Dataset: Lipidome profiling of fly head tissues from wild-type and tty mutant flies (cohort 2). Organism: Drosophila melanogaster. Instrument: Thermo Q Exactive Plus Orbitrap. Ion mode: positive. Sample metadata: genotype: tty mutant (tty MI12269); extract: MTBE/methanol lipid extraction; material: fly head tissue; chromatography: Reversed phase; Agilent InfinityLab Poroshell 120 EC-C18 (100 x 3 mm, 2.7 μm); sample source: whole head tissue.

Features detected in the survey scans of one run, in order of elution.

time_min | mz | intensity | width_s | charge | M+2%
9.08 | 1035.637 | 3.9e5 | 6 | 1 | 45
9.08 | 493.292 | 3.6e5 | 14 | - | -
9.08 | 783.019 | 2.1e5 | 8 | - | -
9.08 | 769.509 | 2.1e5 | 16 | - | -
9.08 | 819.506 | 2.1e5 | 7 | - | -
9.08 | 818.582 | 1.9e5 | 10 | - | -
9.08 | 517.371 | 1.8e5 | 8 | - | -
9.08 | 458.347 | 1.4e5 | 10 | - | -
9.08 | 586.328 | 1.4e5 | 16 | - | -
9.09 | 770.526 | 5.8e5 | 10 | - | -
9.09 | 502.328 | 5.4e5 | 6 | 1 | -
9.09 | 325.177 | 3.6e5 | 14 | - | -
9.09 | 588.417 | 3.1e5 | 10 | - | -
9.09 | 542.823 | 2.2e5 | 6 | - | -
9.09 | 700.310 | 2.0e5 | 6 | - | -
9.09 | 338.328 | 1.9e5 | 8 | - | -
9.09 | 510.801 | 1.8e5 | 12 | - | -
9.09 | 1016.623 | 1.4e5 | 5 | - | -
9.10 | 332.279 | 4.5e5 | 12 | - | -
9.10 | 519.282 | 1.5e5 | 4 | - | -
9.10 | 656.261 | 1.4e5 | 8 | - | -
9.10 | 519.965 | 1.4e5 | 7 | - | -
9.11 | 539.312 | 4.3e5 | 6 | 2 | -
9.11 | 706.327 | 3.0e5 | 8 | 1 | -
9.11 | 550.303 | 2.4e5 | 3 | - | -
9.11 | 791.522 | 2.2e5 | 9 | - | -
9.11 | 580.391 | 2.1e5 | 6 | - | -
9.11 | 1015.571 | 2.0e5 | 10 | - | -
9.11 | 782.313 | 1.9e5 | 10 | - | -
9.11 | 775.480 | 1.8e5 | 12 | - | -
9.11 | 306.254 | 1.7e5 | 8 | - | -
9.11 | 520.719 | 1.6e5 | 5 | - | -
9.11 | 506.330 | 1.6e5 | 6 | - | -
9.11 | 483.234 | 1.3e5 | 4 | - | -
9.12 | 1039.671 | 1.2e6 | 10 | 1 | 25
9.12 | 618.307 | 8.2e5 | 9 | 1 | -
9.12 | 1050.655 | 7.6e5 | 2 | 2 | -
9.12 | 801.987 | 7.5e5 | 5 | 2 | -
9.12 | 441.280 | 6.7e5 | 11 | - | -
9.12 | 747.998 | 4.1e5 | 5 | - | -
9.12 | 391.206 | 3.8e5 | 11 | - | -
9.12 | 792.024 | 3.7e5 | 5 | - | -
9.12 | 515.355 | 3.6e5 | 9 | 1 | -
9.12 | 502.324 | 3.2e5 | 4 | - | -
9.12 | 578.392 | 2.9e5 | 10 | - | -
9.12 | 770.011 | 2.7e5 | 6 | - | -
9.12 | 774.556 | 2.3e5 | 12 | - | -
9.12 | 513.418 | 2.0e5 | 13 | - | -
9.12 | 520.715 | 1.8e5 | 13 | - | -
9.12 | 483.286 | 1.8e5 | 11 | - | -
9.12 | 375.329 | 1.6e5 | 7 | - | -
9.12 | 627.298 | 1.6e5 | 8 | - | -
9.12 | 428.421 | 1.6e5 | 12 | - | -
9.12 | 607.443 | 1.5e5 | 7 | - | -
9.12 | 902.535 | 1.5e5 | 9 | - | -
9.12 | 388.341 | 1.4e5 | 11 | - | -
9.13 | 414.405 | 2.7e5 | 9 | - | -
9.13 | 738.491 | 2.1e5 | 6 | 2 | -
9.13 | 640.288 | 1.6e5 | 16 | - | -
9.13 | 423.327 | 1.6e5 | 12 | - | -
9.13 | 621.314 | 1.4e5 | 6 | - | -
9.14 | 505.282 | 2.4e5 | 8 | - | -
9.14 | 748.499 | 1.4e5 | 8 | - | -
9.15 | 602.329 | 5.1e5 | 9 | 1 | -
9.15 | 560.301 | 2.2e5 | 14 | - | -
9.15 | 394.243 | 2.0e5 | 18 | - | -
9.15 | 327.300 | 6.3e5 | 12 | 1 | -
9.15 | 468.389 | 6.0e5 | 15 | - | -
9.15 | 505.326 | 6.0e5 | 24 | - | -
9.15 | 579.387 | 5.4e5 | 15 | - | -
9.15 | 487.297 | 4.5e5 | 22 | - | -
9.15 | 349.282 | 4.3e5 | 10 | - | -
9.15 | 509.278 | 4.2e5 | 25 | - | -
9.15 | 730.530 | 2.8e5 | 7 | - | -
9.15 | 433.285 | 2.7e5 | 8 | 1 | -
9.15 | 624.311 | 2.4e5 | 9 | - | -
9.15 | 815.554 | 2.4e5 | 15 | - | -
9.15 | 731.454 | 2.3e5 | 12 | - | -
9.15 | 306.254 | 1.4e5 | 4 | - | -
9.16 | 747.496 | 3.0e5 | 12 | - | -
9.17 | 545.329 | 8.0e5 | 16 | - | -
9.17 | 771.528 | 2.1e5 | 11 | - | -
9.17 | 301.216 | 1.6e5 | 12 | - | -
9.17 | 626.330 | 1.4e5 | 10 | - | -
9.17 | 521.793 | 1.3e5 | 4 | - | -
9.18 | 1030.134 | 5.4e5 | 10 | - | -
9.18 | 469.392 | 2.2e5 | 15 | - | -
9.18 | 422.311 | 2.2e5 | 11 | - | -
9.18 | 488.300 | 2.1e5 | 15 | - | -
9.19 | 471.329 | 5.3e5 | 6 | - | -
9.19 | 1041.128 | 4.3e5 | 4 | 1 | -
9.19 | 726.499 | 4.2e5 | 10 | - | -
9.19 | 1040.626 | 2.0e5 | 11 | - | -
9.19 | 524.351 | 1.8e5 | 8 | - | -
9.19 | 789.987 | 1.7e5 | 4 | - | -
9.19 | 792.526 | 1.3e5 | 6 | - | -
9.20 | 1041.588 | 5.5e5 | 8 | 1 | -
9.20 | 556.336 | 4.4e5 | 15 | - | -
9.20 | 467.377 | 4.3e5 | 11 | - | -
9.20 | 570.281 | 3.5e5 | 5 | - | -
9.20 | 999.585 | 3.2e5 | 6 | - | -
9.20 | 575.404 | 1.9e5 | 13 | - | -
9.20 | 503.282 | 1.7e5 | 16 | - | -
9.20 | 788.946 | 1.6e5 | 9 | - | -
9.20 | 537.266 | 1.5e5 | 11 | - | -
9.21 | 497.266 | 9.1e5 | 11 | 2 | -
9.21 | 1037.653 | 6.7e5 | 7 | 1 | -
9.21 | 1029.632 | 4.1e5 | 6 | 1 | -
9.21 | 703.972 | 2.8e5 | 8 | - | -
9.21 | 477.959 | 2.5e5 | 12 | - | -
9.21 | 449.342 | 2.2e5 | 10 | - | -
9.21 | 327.193 | 2.0e5 | 12 | - | -
9.21 | 519.961 | 1.5e5 | 6 | - | -
9.21 | 952.546 | 1.4e5 | 9 | - | -
9.21 | 517.243 | 1.4e5 | 14 | - | -
9.21 | 579.412 | 6.5e5 | 9 | - | -
9.21 | 1001.582 | 4.9e5 | 7 | 1 | -
9.21 | 756.931 | 2.5e5 | 5 | 2 | -
9.21 | 473.345 | 2.3e5 | 7 | - | -
9.21 | 526.276 | 2.1e5 | 9 | - | -
9.21 | 1041.629 | 1.9e5 | 12 | - | -
9.21 | 376.342 | 1.9e5 | 16 | - | -
9.21 | 778.913 | 1.8e5 | 4 | 2 | -
9.21 | 759.934 | 1.5e5 | 9 | 2 | -
9.21 | 680.245 | 1.4e5 | 12 | - | -
9.21 | 306.278 | 1.3e5 | 8 | - | -
9.22 | 428.364 | 1.2e6 | 12 | - | -
9.22 | 534.355 | 7.5e5 | 15 | 1 | -
9.22 | 998.582 | 5.9e5 | 4 | 2 | -
9.22 | 978.060 | 5.2e5 | 9 | - | -
9.22 | 565.397 | 5.2e5 | 12 | 1 | -
9.22 | 518.290 | 5.1e5 | 13 | 2 | -
9.22 | 1008.609 | 4.1e5 | 8 | 2 | -
9.22 | 681.457 | 3.6e5 | 3 | 2 | -
9.22 | 1010.074 | 3.5e5 | 4 | 2 | -
9.22 | 686.504 | 3.5e5 | 12 | 1 | -
9.22 | 989.051 | 3.5e5 | 4 | - | -
9.22 | 682.472 | 2.9e5 | 8 | - | -
9.22 | 1015.671 | 2.8e5 | 6 | 1 | -
9.22 | 478.623 | 2.8e5 | 11 | - | -
9.22 | 510.301 | 2.7e5 | 10 | - | -
9.22 | 658.509 | 2.6e5 | 12 | - | -
9.22 | 760.504 | 2.6e5 | 8 | - | -
9.22 | 780.962 | 2.5e5 | 10 | 2 | -
9.22 | 477.964 | 2.0e5 | 8 | - | -
9.22 | 369.124 | 1.9e5 | 16 | - | -
9.22 | 499.347 | 1.9e5 | 5 | - | -
9.22 | 789.447 | 1.8e5 | 11 | - | -
9.22 | 582.265 | 1.7e5 | 10 | - | -
9.22 | 1039.157 | 1.6e5 | 6 | - | -
9.22 | 1007.067 | 1.5e5 | 7 | - | -
9.22 | 694.967 | 1.5e5 | 8 | - | -
9.22 | 985.542 | 1.5e5 | 5 | - | -
9.22 | 398.326 | 1.4e5 | 4 | - | -
9.23 | 560.282 | 7.3e5 | 13 | 1 | 26
9.23 | 1020.105 | 5.2e5 | 6 | 1 | -
9.23 | 1000.544 | 3.9e5 | 10 | 1 | -
9.23 | 725.483 | 3.5e5 | 10 | 2 | -
9.23 | 577.263 | 3.2e5 | 6 | - | -
9.23 | 454.283 | 2.8e5 | 3 | - | -
9.23 | 716.478 | 2.8e5 | 7 | 2 | -
9.23 | 767.922 | 2.7e5 | 7 | 2 | -
9.23 | 770.928 | 2.7e5 | 5 | 2 | -
9.23 | 1030.595 | 2.7e5 | 3 | - | -
9.23 | 987.585 | 2.4e5 | 6 | 1 | -
9.23 | 1031.135 | 2.3e5 | 6 | - | -
9.23 | 1018.634 | 2.0e5 | 5 | - | -
9.23 | 1035.579 | 1.8e5 | 8 | - | -
9.23 | 557.340 | 1.8e5 | 14 | - | -
9.23 | 728.421 | 1.7e5 | 8 | - | -
9.24 | 306.263 | 1.2e6 | 11 | 1 | -
9.24 | 532.288 | 3.2e5 | 6 | - | -
9.24 | 1021.522 | 3.2e5 | 6 | - | -
9.24 | 505.251 | 2.8e5 | 10 | 2 | -
9.24 | 735.908 | 2.7e5 | 10 | - | -
9.24 | 757.890 | 1.7e5 | 3 | - | -
9.24 | 746.899 | 1.6e5 | 10 | - | -
9.25 | 510.346 | 1.7e5 | 11 | - | -
9.26 | 532.212 | 3.8e5 | 15 | 1 | -
9.26 | 598.242 | 3.6e5 | 14 | 1 | -
9.26 | 489.778 | 3.3e5 | 8 | 2 | -
9.26 | 703.470 | 3.3e5 | 10 | - | -
9.26 | 659.946 | 2.1e5 | 5 | - | -
9.26 | 659.512 | 2.0e5 | 7 | - | -
9.26 | 614.214 | 1.6e5 | 15 | - | -
9.26 | 1017.631 | 1.5e5 | 7 | 2 | -
9.26 | 519.293 | 1.4e5 | 3 | - | -
9.26 | 1000.085 | 1.4e5 | 6 | - | -
9.26 | 350.290 | 1.4e5 | 3 | - | -
9.27 | 576.260 | 1.1e6 | 12 | - | -
9.27 | 448.339 | 8.2e5 | 12 | - | -
9.27 | 516.239 | 5.9e5 | 13 | - | -
9.27 | 461.284 | 4.2e5 | 5 | - | -
9.27 | 604.259 | 4.2e5 | 13 | - | -
9.27 | 312.222 | 4.0e5 | 15 | - | -
9.27 | 414.357 | 3.8e5 | 9 | - | -
9.27 | 358.367 | 3.6e5 | 8 | - | -
9.27 | 498.269 | 3.3e5 | 5 | - | -
9.27 | 687.428 | 3.1e5 | 5 | - | -
9.27 | 988.550 | 3.0e5 | 6 | - | -
9.27 | 1007.605 | 3.0e5 | 8 | 2 | -
9.27 | 429.318 | 2.8e5 | 13 | - | -
9.27 | 1009.571 | 2.5e5 | 7 | - | -
9.27 | 944.580 | 2.3e5 | 9 | - | -
9.27 | 1000.041 | 2.2e5 | 7 | - | -
9.27 | 727.502 | 2.1e5 | 15 | - | -
9.27 | 736.410 | 2.1e5 | 9 | 2 | -
9.27 | 986.580 | 2.0e5 | 6 | - | -
9.27 | 979.063 | 1.9e5 | 8 | - | -
9.27 | 378.284 | 1.8e5 | 8 | - | -
9.27 | 482.303 | 1.8e5 | 7 | - | -
9.27 | 993.526 | 1.7e5 | 13 | - | -
9.27 | 561.296 | 1.6e5 | 15 | - | -
9.27 | 643.402 | 1.5e5 | 11 | - | -
9.27 | 1022.526 | 1.4e5 | 11 | - | -
9.27 | 334.295 | 1.3e5 | 3 | - | -
9.27 | 529.279 | 3.3e5 | 8 | - | -
9.27 | 460.273 | 2.4e5 | 6 | - | -
9.27 | 319.230 | 1.9e5 | 9 | - | -
9.27 | 463.130 | 1.4e5 | 9 | - | -
9.28 | 489.277 | 4.7e5 | 11 | 1 | -
9.28 | 513.302 | 1.9e5 | 17 | - | -
9.28 | 478.628 | 1.6e5 | 7 | - | -
9.28 | 912.535 | 1.4e5 | 5 | - | -
9.29 | 372.347 | 2.9e5 | 8 | - | -
9.29 | 659.444 | 2.4e5 | 4 | - | -
9.29 | 580.416 | 2.0e5 | 13 | - | -
9.30 | 575.404 | 1.6e5 | 7 | - | -
9.30 | 460.251 | 1.3e5 | 21 | - | -
9.31 | 999.541 | 6.8e5 | 12 | - | -
9.31 | 488.274 | 4.8e5 | 9 | - | -
9.31 | 637.431 | 1.9e5 | 13 | 2 | -
9.31 | 771.889 | 1.8e5 | 4 | - | -
9.31 | 694.465 | 1.3e5 | 10 | - | -
9.32 | 309.239 | 1.8e5 | 7 | - | -
9.32 | 615.486 | 1.4e5 | 14 | - | -
9.33 | 437.266 | 1.3e6 | 26 | - | -
9.33 | 932.580 | 5.1e5 | 7 | 1 | -
9.33 | 965.558 | 2.0e5 | 5 | - | -
9.33 | 757.890 | 1.6e5 | 3 | - | -
9.33 | 672.452 | 1.6e5 | 7 | - | -
9.33 | 436.281 | 1.4e5 | 6 | - | -
9.34 | 424.362 | 6.0e5 | 14 | 1 | -
9.34 | 419.255 | 4.7e5 | 20 | - | -
9.34 | 421.339 | 1.9e5 | 8 | - | -
9.34 | 488.299 | 1.6e5 | 4 | - | -
9.34 | 465.207 | 1.6e5 | 12 | - | -
9.34 | 615.920 | 1.5e5 | 6 | - | -
9.35 | 339.250 | 2.8e5 | 15 | - | -
9.35 | 638.447 | 1.7e5 | 12 | - | -
9.35 | 307.263 | 1.5e5 | 11 | - | -
9.35 | 409.292 | 1.3e5 | 7 | - | -
9.36 | 376.318 | 5.8e5 | 14 | 1 | -
9.36 | 642.478 | 4.4e5 | 8 | - | -
9.36 | 614.483 | 4.3e5 | 13 | - | -
9.36 | 321.239 | 3.8e5 | 8 | 1 | -
9.36 | 509.301 | 3.7e5 | 11 | - | -
9.36 | 438.269 | 3.5e5 | 19 | - | -
9.36 | 943.577 | 3.2e5 | 6 | - | -
9.36 | 383.240 | 1.9e5 | 7 | - | -
9.36 | 987.083 | 1.9e5 | 5 | - | -
9.36 | 468.298 | 1.7e5 | 8 | - | -
9.36 | 343.187 | 1.5e5 | 12 | - | -
9.36 | 650.941 | 1.5e5 | 5 | - | -
9.36 | 485.308 | 1.4e5 | 8 | - | -
9.37 | 422.347 | 9.9e5 | 13 | - | -
9.37 | 1037.653 | 7.0e5 | 6 | 1 | -
9.37 | 331.224 | 3.2e5 | 14 | - | -
9.37 | 615.418 | 1.8e5 | 10 | - | -
9.37 | 337.329 | 1.8e5 | 10 | - | -
9.37 | 1016.669 | 1.5e5 | 6 | - | -
9.39 | 459.247 | 3.4e5 | 24 | - | -
9.39 | 676.310 | 1.4e5 | 5 | - | -
9.40 | 973.624 | 8.3e5 | 7 | 1 | -
9.40 | 570.457 | 5.7e5 | 12 | 1 | -
9.40 | 991.671 | 5.3e5 | 6 | 1 | -
9.40 | 598.452 | 4.8e5 | 8 | 1 | -
9.40 | 427.303 | 3.0e5 | 11 | - | -
9.40 | 506.289 | 2.9e5 | 7 | - | -
9.40 | 423.351 | 2.9e5 | 11 | - | -
9.40 | 996.104 | 1.6e5 | 5 | - | -
9.40 | 498.300 | 1.4e5 | 14 | - | -
9.40 | 994.134 | 1.3e5 | 7 | 2 | -
9.40 | 515.314 | 1.4e5 | 11 | - | -
9.40 | 984.608 | 1.4e5 | 4 | - | -
9.41 | 1017.588 | 2.8e5 | 9 | 1 | -
9.41 | 517.280 | 2.2e5 | 5 | - | -
9.41 | 520.790 | 1.6e5 | 6 | - | -
9.41 | 765.987 | 1.4e5 | 10 | - | -
9.42 | 583.324 | 9.7e5 | 16 | 1 | -
9.42 | 336.326 | 4.5e5 | 13 | - | -
9.42 | 518.823 | 3.4e5 | 12 | - | -
9.42 | 1015.661 | 2.5e5 | 12 | - | -
9.42 | 349.234 | 1.4e5 | 17 | - | -
9.42 | 1002.655 | 1.3e5 | 3 | - | -
9.42 | 615.921 | 1.3e5 | 5 | - | -
9.42 | 498.801 | 1.3e5 | 3 | - | -
9.43 | 594.307 | 4.3e5 | 12 | 1 | -
9.43 | 307.224 | 4.0e5 | 21 | 1 | -
9.43 | 380.337 | 3.8e5 | 16 | - | -
9.43 | 623.316 | 3.4e5 | 10 | - | -
9.43 | 386.362 | 3.2e5 | 15 | 1 | -
9.43 | 578.329 | 2.2e5 | 13 | 1 | -
9.43 | 506.790 | 1.8e5 | 6 | - | -
9.43 | 610.280 | 1.4e5 | 13 | - | -
9.44 | 602.338 | 3.3e5 | 7 | - | -
9.44 | 643.481 | 1.5e5 | 12 | - | -
9.45 | 326.268 | 2.9e5 | 13 | - | -
9.45 | 682.327 | 2.2e5 | 9 | - | -
9.45 | 409.348 | 2.0e5 | 8 | - | -
9.45 | 650.439 | 1.4e5 | 8 | - | -
9.46 | 419.282 | 1.8e5 | 15 | - | -
9.46 | 353.264 | 1.3e5 | 12 | - | -
9.46 | 534.363 | 4.8e5 | 10 | - | -
9.46 | 536.293 | 2.9e5 | 13 | - | -
9.46 | 377.172 | 1.4e5 | 12 | - | -
9.47 | 409.286 | 2.5e5 | 5 | 1 | -
9.49 | 526.431 | 8.0e5 | 13 | - | -
9.49 | 408.344 | 7.8e5 | 15 | - | -
9.49 | 601.335 | 7.2e5 | 17 | - | -
9.49 | 554.426 | 4.8e5 | 11 | 1 | -
9.49 | 327.229 | 4.5e5 | 10 | - | -
9.49 | 953.560 | 4.0e5 | 9 | 1 | -
9.49 | 559.381 | 1.7e5 | 4 | - | -
9.49 | 302.268 | 1.7e5 | 11 | - | -
9.50 | 385.292 | 2.4e5 | 15 | - | -
9.50 | 950.582 | 1.7e5 | 6 | - | -
9.50 | 975.541 | 1.5e5 | 7 | 1 | -
9.50 | 554.392 | 1.4e5 | 14 | - | -
9.51 | 841.062 | 2.2e5 | 3 | - | -
9.51 | 1034.650 | 1.4e5 | 9 | - | -
9.52 | 492.248 | 9.5e5 | 9 | - | -
9.52 | 473.266 | 3.6e5 | 7 | 2 | -
9.52 | 370.201 | 3.0e5 | 9 | - | -
9.52 | 952.545 | 2.9e5 | 6 | - | -
9.52 | 494.289 | 2.5e5 | 5 | - | -
9.52 | 540.321 | 2.5e5 | 9 | - | -
9.52 | 556.337 | 2.4e5 | 6 | - | -
9.52 | 568.233 | 1.9e5 | 11 | - | -
9.52 | 766.489 | 1.7e5 | 2 | - | -
9.52 | 508.211 | 1.7e5 | 7 | - | -
9.52 | 930.060 | 1.4e5 | 7 | - | -
9.53 | 929.559 | 1.1e6 | 9 | - | -
9.53 | 949.624 | 7.4e5 | 6 | 1 | -
9.53 | 465.277 | 2.6e5 | 5 | - | -
9.53 | 993.588 | 2.6e5 | 6 | 1 | -
9.53 | 597.333 | 2.1e5 | 12 | - | -
9.53 | 558.265 | 1.7e5 | 13 | - | -
9.53 | 430.389 | 1.6e5 | 12 | - | -
9.53 | 552.260 | 7.9e5 | 13 | - | -
9.53 | 549.299 | 1.7e5 | 16 | - | -
9.53 | 453.985 | 1.5e5 | 10 | - | -
9.53 | 486.802 | 1.4e5 | 5 | - | -
9.53 | 535.367 | 1.4e5 | 13 | - | -
9.54 | 951.541 | 3.6e5 | 8 | - | -
9.54 | 555.413 | 3.3e5 | 10 | - | -
9.54 | 541.397 | 3.0e5 | 12 | 1 | -
9.54 | 505.280 | 1.5e5 | 6 | - | -
9.54 | 328.232 | 1.3e5 | 8 | - | -
9.55 | 539.318 | 8.0e5 | 9 | - | -
9.55 | 337.234 | 7.2e5 | 13 | 1 | -
9.55 | 930.563 | 5.4e5 | 11 | - | -
9.55 | 555.387 | 4.2e5 | 15 | 2 | -
9.55 | 527.434 | 2.6e5 | 15 | - | -
9.55 | 508.289 | 2.4e5 | 8 | - | -
9.55 | 840.559 | 2.3e5 | 6 | - | -
9.55 | 862.572 | 1.5e5 | 9 | 2 | -
9.55 | 951.630 | 1.4e5 | 9 | - | -
9.55 | 531.831 | 1.4e5 | 15 | - | -
9.55 | 454.599 | 1.4e5 | 12 | - | -
9.56 | 483.408 | 3.1e5 | 12 | - | -
9.56 | 920.404 | 3.0e5 | 18 | - | -
9.56 | 375.156 | 2.6e5 | 11 | - | -
9.56 | 580.259 | 2.5e5 | 15 | 1 | -
9.56 | 511.403 | 2.4e5 | 8 | - | -
9.56 | 936.602 | 1.7e5 | 5 | - | -
9.56 | 910.586 | 1.6e5 | 11 | - | -
9.56 | 465.779 | 1.3e5 | 6 | - | -
9.57 | 378.321 | 5.6e5 | 11 | 1 | -
9.57 | 341.266 | 4.4e5 | 12 | - | -
9.57 | 315.253 | 4.1e5 | 10 | 1 | -
9.57 | 979.598 | 2.7e5 | 10 | - | -
9.57 | 319.284 | 2.7e5 | 11 | - | -
9.57 | 904.381 | 2.6e5 | 12 | - | -
9.57 | 311.255 | 2.5e5 | 12 | - | -
9.57 | 540.374 | 1.8e5 | 4 | - | -
9.57 | 364.232 | 1.5e5 | 27 | - | -
9.57 | 506.360 | 1.3e5 | 8 | - | -
9.58 | 499.259 | 4.0e5 | 11 | - | -
9.58 | 493.252 | 2.6e5 | 9 | - | -
9.58 | 462.296 | 1.6e5 | 8 | - | -
9.58 | 306.300 | 1.5e5 | 26 | - | -
9.59 | 548.295 | 5.5e5 | 16 | - | -
9.59 | 336.310 | 3.9e5 | 9 | - | -
9.59 | 536.283 | 3.3e5 | 15 | - | -
9.59 | 574.242 | 2.6e5 | 11 | - | -
9.59 | 958.595 | 1.7e5 | 7 | - | -
9.59 | 513.318 | 1.5e5 | 16 | - | -
9.59 | 482.404 | 9.5e5 | 12 | - | -
9.59 | 1039.669 | 8.1e5 | 6 | 1 | 22
